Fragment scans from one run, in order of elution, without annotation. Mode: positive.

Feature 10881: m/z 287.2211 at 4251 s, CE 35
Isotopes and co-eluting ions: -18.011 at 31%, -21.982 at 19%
> 111.0412 7
> 123.1280 7
> 125.0428 13
> 167.0317 8
> 174.8322 41
> 176.9086 9
> 179.0440 6
> 185.1063 7
> 189.0922 10
> 190.8607 8
> 196.9919 6
> 203.0210 7
> 215.2231 4
> 222.8522 15
> 224.8183 39
> 227.0035 31
> 227.8836 7
> 229.0766 6
> 230.8937 14
> 244.9971 10
> 245.9269 28
> 255.2022 77
> 256.2263 7
> 258.3174 14
> 266.9369 6
> 269.2314 100
> 271.2474 5
> 272.9979 17
> 277.9751 11

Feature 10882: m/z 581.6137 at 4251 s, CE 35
> 177.2102 15
> 249.0253 22
> 267.2632 15
> 285.0921 13
> 293.3495 33
> 301.0447 12
> 306.9621 21
> 309.0914 38
> 311.1783 27
> 319.9256 12
> 325.2889 25
> 335.3266 44
> 343.2166 18
> 347.0828 13
> 353.1779 19
> 371.3937 22
> 379.7258 12
> 387.4538 14
> 393.2593 24
> 395.4053 33
> 407.4810 24
> 415.3892 14
> 424.1768 31
> 427.4540 32
> 437.3815 18
> 447.0757 35
> 465.5452 38
> 467.4141 27
> 488.5832 37
> 493.3517 12
> 494.1851 12
> 502.1995 18
> 521.4186 99
> 545.3455 13
> 558.9191 13
> 563.4722 100

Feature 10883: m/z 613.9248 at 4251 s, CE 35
> 207.0893 15
> 237.0126 20
> 245.1134 17
> 261.3006 13
> 268.7595 18
> 271.3050 16
> 283.1637 22
> 296.9972 34
> 307.1010 26
> 309.1437 13
> 314.2372 35
> 321.2228 16
> 367.3809 13
> 379.1992 21
> 391.7199 20
> 403.1143 23
> 408.2779 18
> 424.2049 13
> 425.3993 100
> 439.3823 19
> 441.4291 18
> 442.3040 14
> 453.3525 13
> 484.1135 15
> 499.9214 22
> 539.4093 35
> 546.2530 18
> 553.4247 31
> 554.6790 19
> 556.2731 21
> 562.6208 15
> 576.1788 18
> 578.3560 15
> 578.9943 20
> 595.5546 33
> 596.4604 31

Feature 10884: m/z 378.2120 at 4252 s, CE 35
> 109.0189 6
> 119.0392 6
> 136.9749 7
> 138.9447 10
> 152.0025 4
> 157.1052 9
> 178.9097 11
> 211.1046 14
> 278.0561 4
> 293.2675 5
> 294.3070 22
> 311.3065 4
> 315.1630 4
> 316.1871 6
> 318.1018 6
> 319.1949 5
> 332.2880 8
> 342.3443 7
> 343.0952 7
> 360.2370 100
> 361.1834 42
> 368.7285 29

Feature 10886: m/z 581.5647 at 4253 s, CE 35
> 189.1548 23
> 291.1189 11
> 295.2744 12
> 303.8650 20
> 323.0875 29
> 333.1210 25
> 351.0425 19
> 355.0618 14
> 365.3793 16
> 368.7040 13
> 379.1665 12
> 389.2926 20
> 393.1177 21
> 398.4799 14
> 400.3246 12
> 407.3784 23
> 416.6984 32
> 422.2628 14
> 425.3414 18
> 431.2346 10
> 441.1837 52
> 461.5169 10
> 463.3751 18
> 493.3179 18
> 503.8913 11
> 505.7291 11
> 507.4985 46
> 509.3306 22
> 518.1154 11
> 521.2902 91
> 527.7930 11
> 535.1230 25
> 536.5006 14
> 556.9600 14
> 563.2436 100
> 564.2667 74

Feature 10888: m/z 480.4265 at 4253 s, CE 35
> 166.9755 5
> 169.2130 5
> 250.1619 6
> 261.2412 6
> 289.3253 5
> 296.3139 8
> 369.3950 7
> 382.2160 8
> 392.4588 5
> 393.3778 7
> 405.0872 5
> 419.1506 9
> 420.4395 7
> 423.3027 13
> 424.3898 11
> 434.1577 20
> 437.9613 4
> 444.7319 16
> 449.8577 7
> 451.2021 11
> 461.4492 8
> 462.1887 19
> 463.0935 100
> 471.2313 4

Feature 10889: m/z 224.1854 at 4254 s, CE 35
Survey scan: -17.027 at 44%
> 182.8816 100
> 200.8116 5
> 207.0628 61
> 207.9998 56
> 210.1099 4

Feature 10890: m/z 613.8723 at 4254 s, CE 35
> 231.0724 17
> 280.9278 15
> 293.2868 37
> 297.7425 39
> 307.2903 18
> 309.2314 28
> 310.2246 15
> 325.1421 44
> 329.1865 12
> 343.2136 19
> 355.0870 30
> 355.8116 14
> 369.1728 26
> 381.3642 44
> 393.1829 34
> 399.0435 30
> 423.0477 36
> 439.2927 22
> 441.5167 20
> 452.9327 13
> 471.1088 12
> 483.1909 24
> 496.4415 12
> 508.7484 38
> 516.0023 20
> 547.6155 15
> 549.8299 13
> 554.5054 50
> 558.3057 17
> 569.6400 14
> 572.9180 15
> 579.3495 12
> 582.3652 28
> 591.4519 16
> 595.3691 100
> 596.3497 70

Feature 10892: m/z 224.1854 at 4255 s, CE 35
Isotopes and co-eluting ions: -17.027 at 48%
> 182.8450 100
> 200.9149 8
> 206.9499 71
> 207.9783 48

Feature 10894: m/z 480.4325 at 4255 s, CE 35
> 193.0948 6
> 219.2053 7
> 239.1066 10
> 263.1364 6
> 265.2897 9
> 271.2837 11
> 293.2062 6
> 293.9885 5
> 305.2202 5
> 307.3053 19
> 307.9821 10
> 325.1821 5
> 333.2150 8
> 334.3267 7
> 337.3200 7
> 339.1895 7
> 354.2201 4
> 360.1054 12
> 382.0446 5
> 397.2067 5
> 401.1320 5
> 406.2975 15
> 413.2097 9
> 417.6812 5
> 419.4006 9
> 420.0694 5
> 421.1581 6
> 424.3926 6
> 426.9429 16
> 435.5217 12
> 436.2660 15
> 462.2958 62
> 463.2353 100
> 464.1183 16

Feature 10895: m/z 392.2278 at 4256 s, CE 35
> 136.9638 4
> 148.9607 100
> 149.9808 51
> 166.8739 13
> 168.0708 17
> 274.9222 4
> 279.1267 19
> 280.0486 25
> 309.1389 6
> 332.0101 6
> 334.1148 9
> 343.0784 12
> 346.2105 8
> 347.3494 5
> 357.1280 7
> 361.0467 7
> 363.3813 6
> 374.2304 35
> 375.1477 15

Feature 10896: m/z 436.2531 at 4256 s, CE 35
> 128.9021 8
> 137.1483 12
> 168.9544 10
> 177.0582 7
> 196.1629 10
> 208.2477 7
> 213.7505 7
> 222.2566 12
> 237.2214 8
> 239.1532 11
> 247.1163 23
> 251.0632 9
> 262.1729 7
> 268.1583 15
> 283.2234 9
> 285.9614 8
> 311.9828 9
> 325.2300 9
> 334.2073 10
> 341.2715 6
> 345.9525 9
> 358.1471 9
> 359.1214 16
> 361.9518 7
> 377.8149 38
> 389.8441 21
> 391.2923 7
> 394.9886 15
> 398.7281 7
> 400.0646 20
> 401.0676 32
> 405.1121 41
> 408.4804 8
> 417.3499 75
> 418.2656 100
> 419.3006 72

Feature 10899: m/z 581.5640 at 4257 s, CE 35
> 219.1260 15
> 283.0334 33
> 293.2800 50
> 307.2157 22
> 309.2101 32
> 311.1185 93
> 321.1870 21
> 337.2159 35
> 339.1885 19
> 351.2821 34
> 375.0246 13
> 381.3132 20
> 397.4167 41
> 409.2363 20
> 423.3024 19
> 449.1180 16
> 455.8320 31
> 463.3281 23
> 467.4505 17
> 476.9580 29
> 479.3254 22
> 481.1625 16
> 483.6683 21
> 484.8452 17
> 491.5850 60
> 493.3900 48
> 501.2452 66
> 503.3475 23
> 505.3665 52
> 523.6581 58
> 536.3484 13
> 539.9232 63
> 561.2877 21
> 563.3911 100
> 564.7060 47
> 572.0589 29

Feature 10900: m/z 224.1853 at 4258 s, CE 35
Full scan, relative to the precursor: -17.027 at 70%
> 182.8089 100
> 200.8293 6
> 206.2341 7
> 207.0784 51
> 208.0747 33

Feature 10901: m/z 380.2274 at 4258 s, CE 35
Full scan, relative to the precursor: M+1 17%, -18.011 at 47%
> 130.9709 5
> 141.1012 5
> 198.1887 5
> 228.2270 14
> 249.9434 6
> 260.2415 11
> 265.1911 9
> 279.2144 4
> 284.0771 7
> 304.3149 27
> 319.9908 4
> 334.3677 10
> 337.8422 7
> 339.1436 7
> 344.7491 10
> 362.1366 100
> 363.1469 35
> 371.3806 35

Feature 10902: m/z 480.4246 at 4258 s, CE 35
> 179.1632 5
> 198.0756 10
> 205.8913 6
> 222.0216 6
> 223.2441 10
> 266.9455 8
> 306.0662 4
> 308.9315 9
> 318.9212 5
> 323.3868 4
> 333.3134 20
> 334.0311 9
> 351.0948 11
> 366.2274 5
> 380.1604 9
> 384.2717 6
> 392.2042 13
> 395.3038 5
> 406.2337 5
> 421.2458 8
> 422.2535 21
> 423.2088 13
> 424.8968 5
> 427.4397 10
> 434.1872 13
> 436.3627 6
> 448.9531 7
> 461.0791 4
> 462.3551 45
> 463.1840 100

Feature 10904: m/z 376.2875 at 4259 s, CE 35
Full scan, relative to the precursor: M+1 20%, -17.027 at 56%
> 111.1403 20
> 143.0364 5
> 148.9688 7
> 169.0446 5
> 207.1868 6
> 219.0824 9
> 223.1256 5
> 236.1924 6
> 249.0817 8
> 250.1295 5
> 270.8549 9
> 274.2521 5
> 287.2057 7
> 291.1418 17
> 309.2391 12
> 313.2289 11
> 316.0661 16
> 317.3437 6
> 325.1459 6
> 327.3045 22
> 329.9110 18
> 333.0197 23
> 334.9282 20
> 339.6817 6
> 341.1962 74
> 345.3250 9
> 349.3175 15
> 358.1626 100
> 359.2242 82
> 366.8161 11
> 367.7659 17

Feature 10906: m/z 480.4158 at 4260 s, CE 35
> 147.1001 4
> 155.0013 8
> 165.0259 10
> 177.0367 13
> 212.1536 13
> 214.0392 5
> 232.0337 6
> 237.0560 19
> 250.9518 6
> 279.2684 29
> 279.8935 12
> 290.2373 10
> 321.2312 31
> 348.2532 11
> 353.9498 8
> 366.0029 7
> 368.8040 4
> 377.6959 22
> 379.3584 6
> 408.4727 5
> 411.1000 6
> 413.3156 9
> 419.4787 8
> 421.3574 14
> 422.4342 9
> 429.0716 20
> 434.1049 26
> 438.5294 7
> 444.1811 24
> 448.3853 11
> 449.8612 11
> 451.9795 5
> 461.3403 11
> 462.2972 51
> 463.1767 100

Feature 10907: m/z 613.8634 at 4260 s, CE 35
> 209.8521 27
> 271.2563 26
> 280.9819 42
> 295.2886 23
> 311.0285 40
> 315.3940 13
> 341.0828 16
> 354.0756 19
> 367.3105 17
> 374.0421 21
> 374.9687 20
> 380.1667 26
> 385.9304 15
> 413.2033 22
> 426.2758 17
> 460.5351 20
> 469.0476 12
> 473.2499 27
> 481.5254 23
> 483.4108 30
> 486.4606 19
> 500.0043 16
> 505.0850 20
> 514.5646 21
> 525.1431 21
> 527.3320 20
> 532.5556 25
> 539.7678 17
> 550.6104 21
> 567.1586 62
> 576.5692 30
> 578.4069 13
> 579.4456 13
> 595.3775 100
> 596.6967 43
> 597.3859 21

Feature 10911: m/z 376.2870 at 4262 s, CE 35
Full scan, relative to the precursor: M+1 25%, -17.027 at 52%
> 129.9334 4
> 131.1515 5
> 137.9792 10
> 156.9577 4
> 195.0176 5
> 201.0475 5
> 210.8807 6
> 228.2686 6
> 229.1202 16
> 255.0076 6
> 269.1594 8
> 271.2126 9
> 285.1875 6
> 295.1733 11
> 298.8670 12
> 319.3802 7
> 330.0353 17
> 331.3177 12
> 332.3459 9
> 335.2541 20
> 341.2608 21
> 345.0949 7
> 358.8656 100

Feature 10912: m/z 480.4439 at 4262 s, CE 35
> 150.9981 12
> 154.8341 9
> 166.7967 9
> 173.1899 9
> 178.1867 13
> 195.1895 7
> 214.0906 7
> 220.0633 16
> 247.1582 7
> 259.9922 8
> 273.0527 9
> 283.2745 14
> 287.2632 8
> 317.3264 9
> 334.0779 9
> 335.9970 9
> 341.0245 8
> 346.4143 7
> 356.0187 7
> 359.2227 9
> 362.0902 20
> 380.1999 21
> 392.4451 10
> 393.3983 7
> 400.8258 13
> 419.7947 7
> 420.4148 15
> 423.2668 11
> 427.0298 12
> 434.3542 17
> 435.1682 18
> 444.8686 73
> 450.2900 15
> 452.1496 7
> 462.2715 99
> 463.1386 100

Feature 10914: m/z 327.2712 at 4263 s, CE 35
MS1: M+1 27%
> 174.8184 12
> 180.9932 7
> 182.9048 4
> 187.0663 5
> 197.1441 7
> 239.0665 6
> 250.8797 26
> 252.9496 59
> 255.1220 34
> 283.1672 8
> 287.7925 22
> 293.2282 9
> 297.3258 12
> 309.3412 5
> 311.2050 100

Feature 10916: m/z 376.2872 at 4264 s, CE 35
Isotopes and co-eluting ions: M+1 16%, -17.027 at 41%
> 109.0370 6
> 119.0228 6
> 120.9097 15
> 123.0422 8
> 130.8637 6
> 145.1579 8
> 150.9702 5
> 152.9833 14
> 156.9372 10
> 169.1007 18
> 177.1125 6
> 199.2517 4
> 211.1829 6
> 229.1424 10
> 241.1396 7
> 243.9703 9
> 253.1369 8
> 285.0072 7
> 291.0637 12
> 293.0482 29
> 302.0226 6
> 309.9352 12
> 312.7039 16
> 314.2209 6
> 319.2354 6
> 326.8028 11
> 330.8747 18
> 333.0428 7
> 333.9149 11
> 334.7533 6
> 341.1318 97
> 344.9481 7
> 356.0340 10
> 358.1578 100
> 359.1120 54
> 367.1550 12

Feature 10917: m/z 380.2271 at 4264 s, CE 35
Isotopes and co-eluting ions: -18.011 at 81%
> 166.0308 8
> 171.2136 8
> 180.9980 10
> 212.0421 6
> 214.2495 5
> 227.1305 4
> 318.0960 7
> 320.3953 6
> 321.7661 13
> 324.0508 6
> 333.3331 10
> 339.3287 7
> 345.0917 9
> 362.1364 100
> 363.2980 42
> 370.0546 9

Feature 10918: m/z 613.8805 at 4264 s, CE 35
> 216.9692 14
> 233.2653 11
> 251.0563 13
> 267.1525 13
> 273.9717 19
> 293.1639 14
> 295.2254 16
> 305.0132 10
> 320.2798 16
> 337.1061 9
> 339.0888 12
> 353.2570 22
> 361.3080 9
> 366.1721 9
> 367.2787 26
> 397.0061 8
> 411.1830 14
> 445.5179 23
> 455.3546 20
> 483.6592 15
> 499.1511 27
> 507.4250 13
> 525.4532 39
> 526.4733 19
> 535.9739 24
> 537.1496 11
> 539.3428 17
> 540.1317 14
> 542.2664 11
> 553.7229 9
> 555.3038 16
> 577.2279 8
> 585.6383 40
> 590.4464 18
> 595.3505 100
> 596.2681 49

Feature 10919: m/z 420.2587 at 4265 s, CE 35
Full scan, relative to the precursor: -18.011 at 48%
> 123.0909 7
> 124.0812 5
> 125.0806 8
> 149.0750 4
> 153.0198 8
> 156.8594 13
> 169.2003 20
> 180.9426 10
> 183.1084 9
> 197.1300 10
> 212.9799 6
> 228.8090 7
> 255.2251 8
> 257.0410 13
> 267.2980 5
> 301.2596 6
> 307.1770 7
> 333.2511 5
> 336.1787 9
> 338.6680 6
> 340.2698 10
> 342.8504 8
> 360.0703 16
> 361.3705 6
> 362.2393 11
> 367.2957 17
> 369.2214 6
> 375.0768 33
> 378.3055 9
> 379.1897 14
> 383.2242 7
> 384.9427 27
> 389.2276 5
> 392.2542 4
> 402.1944 58
> 403.0311 100

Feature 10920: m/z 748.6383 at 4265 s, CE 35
> 352.1842 32
> 427.5143 44
> 451.1047 19
> 493.5825 34
> 495.3536 24
> 511.0551 16
> 514.9295 40
> 557.6148 49
> 582.4647 40
> 680.3661 45
> 681.6373 100
> 685.3640 16
> 713.2429 48
> 728.9915 29
> 729.8043 17
> 730.9521 44
> 736.8013 61

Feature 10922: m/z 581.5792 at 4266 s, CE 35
> 230.0854 23
> 264.8638 8
> 273.0323 12
> 283.2369 13
> 293.2589 24
> 299.1973 14
> 303.0096 12
> 310.9198 7
> 313.1548 16
> 354.2196 9
> 365.2596 12
> 367.2487 27
> 390.0663 8
> 391.0706 14
> 395.2120 36
> 423.0994 12
> 433.4736 16
> 451.2802 17
> 459.2589 10
> 463.0554 14
> 467.4636 14
> 468.2529 9
> 493.0620 21
> 503.4529 16
> 507.4044 17
> 521.3593 52
> 523.3007 13
> 524.4814 18
> 527.3516 12
> 536.7651 17
> 537.4736 11
> 544.4888 10
> 550.0069 12
> 550.8869 10
> 563.3276 100
> 564.1527 21

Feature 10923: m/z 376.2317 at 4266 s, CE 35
> 139.0006 5
> 157.0303 7
> 164.8238 6
> 182.8714 7
> 190.0181 5
> 201.0188 5
> 205.9489 16
> 239.1870 6
> 260.0149 5
> 273.9890 8
> 287.2061 4
> 292.8144 9
> 295.2538 9
> 299.3479 28
> 300.6736 4
> 302.2640 4
> 309.1307 10
> 312.3411 7
> 326.3757 4
> 327.2800 9
> 331.1414 17
> 340.7269 16
> 341.4085 18
> 344.3674 8
> 345.0804 9
> 358.1528 100
> 358.9169 93

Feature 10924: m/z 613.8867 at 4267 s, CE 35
> 176.9606 18
> 196.1947 15
> 199.1806 37
> 219.1075 33
> 236.0639 17
> 252.9010 19
> 268.0442 27
> 295.1791 40
> 311.1017 30
> 313.0219 32
> 327.3577 21
> 338.3745 15
> 351.0684 28
> 365.1505 40
> 367.0098 58
> 369.1946 29
> 381.6965 38
> 385.1976 43
> 403.3434 22
> 407.4080 48
> 409.2364 26
> 412.3004 41
> 495.4227 15
> 496.5063 27
> 527.2269 28
> 540.9532 26
> 553.2944 41
> 555.1617 23
> 560.4182 25
> 561.2004 19
> 570.3831 18
> 577.5164 29
> 578.2154 51
> 593.1061 30
> 595.3112 100
> 596.7606 42

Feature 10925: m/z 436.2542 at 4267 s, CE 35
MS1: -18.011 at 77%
> 139.0849 6
> 148.9840 7
> 161.1389 5
> 205.2209 6
> 226.8232 10
> 249.9342 8
> 251.8087 9
> 266.9832 8
> 295.9613 19
> 299.0760 5
> 320.2491 14
> 328.7278 5
> 336.8875 24
> 354.7393 6
> 372.3271 13
> 375.1297 6
> 389.3200 4
> 390.2810 12
> 391.0037 7
> 392.2167 7
> 394.2595 5
> 394.8905 13
> 408.3570 9
> 416.9827 7
> 418.5149 100
> 419.2791 44

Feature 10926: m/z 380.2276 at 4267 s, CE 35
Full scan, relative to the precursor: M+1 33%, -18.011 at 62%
> 228.8191 5
> 234.2072 4
> 239.0847 8
> 270.2272 5
> 292.3618 10
> 304.3049 8
> 314.0148 7
> 320.7551 7
> 321.6666 7
> 322.2751 16
> 334.3768 11
> 339.1002 9
> 341.2217 4
> 344.2761 10
> 344.9247 6
> 349.8369 5
> 362.2676 100
> 363.2010 36

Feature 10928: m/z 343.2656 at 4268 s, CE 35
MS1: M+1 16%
> 325.1867 100

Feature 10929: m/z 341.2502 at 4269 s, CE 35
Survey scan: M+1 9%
> 135.1034 4
> 323.2325 100

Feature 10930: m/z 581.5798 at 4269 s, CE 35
> 210.0158 11
> 222.2384 56
> 239.1169 29
> 307.0702 12
> 309.1829 23
> 315.8661 19
> 333.2026 11
> 337.3982 10
> 339.2636 12
> 377.1161 12
> 379.3903 31
> 381.0375 10
> 390.3292 11
> 393.4487 13
> 414.9835 15
> 439.2566 17
> 441.0486 22
> 451.1600 17
> 465.2763 41
> 467.6931 20
> 491.4786 27
> 495.4407 11
> 507.4680 19
> 521.3585 15
> 522.5381 11
> 523.3293 21
> 524.1054 24
> 525.5312 11
> 535.2535 26
> 536.5089 43
> 539.8931 16
> 545.4931 21
> 547.5489 15
> 563.3764 65
> 564.1151 100
> 566.0180 12

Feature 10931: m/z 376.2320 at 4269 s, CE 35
> 113.0236 21
> 127.0002 28
> 140.9925 9
> 155.0762 7
> 167.1934 8
> 184.9337 9
> 195.0780 23
> 222.1653 10
> 225.0996 36
> 229.0279 22
> 234.1748 13
> 239.2400 7
> 240.9800 29
> 245.0716 9
> 249.0853 51
> 285.2384 10
> 300.1823 12
> 304.1005 9
> 305.1765 15
> 313.1867 91
> 316.1845 15
> 321.0591 16
> 327.0100 30
> 331.0608 10
> 334.9138 100
> 340.3958 27
> 341.3440 89
> 344.1311 24
> 345.2864 20
> 349.2022 8
> 352.4047 7
> 357.8784 80

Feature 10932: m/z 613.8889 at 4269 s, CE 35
> 181.1292 22
> 266.8994 22
> 292.9315 22
> 295.3042 85
> 296.9434 39
> 304.1545 17
> 323.2853 24
> 327.2124 26
> 337.3736 18
> 339.2402 26
> 349.6608 50
> 352.0723 20
> 355.0421 34
> 365.1855 19
> 367.3051 46
> 368.2192 23
> 369.1556 45
> 393.3754 54
> 411.2426 83
> 421.3867 22
> 423.4756 31
> 425.3128 59
> 426.1238 24
> 483.2163 63
> 510.8044 37
> 552.2316 22
> 553.2457 73
> 555.2567 24
> 556.4551 35
> 570.0945 32
> 577.2092 94
> 578.3973 52
> 581.4682 35
> 582.2529 21
> 595.7265 100
> 596.3986 27

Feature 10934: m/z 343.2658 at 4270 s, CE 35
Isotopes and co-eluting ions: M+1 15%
> 307.2752 4
> 325.2291 100

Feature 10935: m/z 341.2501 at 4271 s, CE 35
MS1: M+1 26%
> 323.2171 100

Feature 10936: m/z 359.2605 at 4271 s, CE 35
> 197.1225 4
> 212.8244 7
> 233.2361 7
> 313.3584 5
> 341.1410 100

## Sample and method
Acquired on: LTQ-FT (Thermo Fisher Scientific)
Sample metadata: blank injection
Dataset: LC-MS analysis of parsley
Accession: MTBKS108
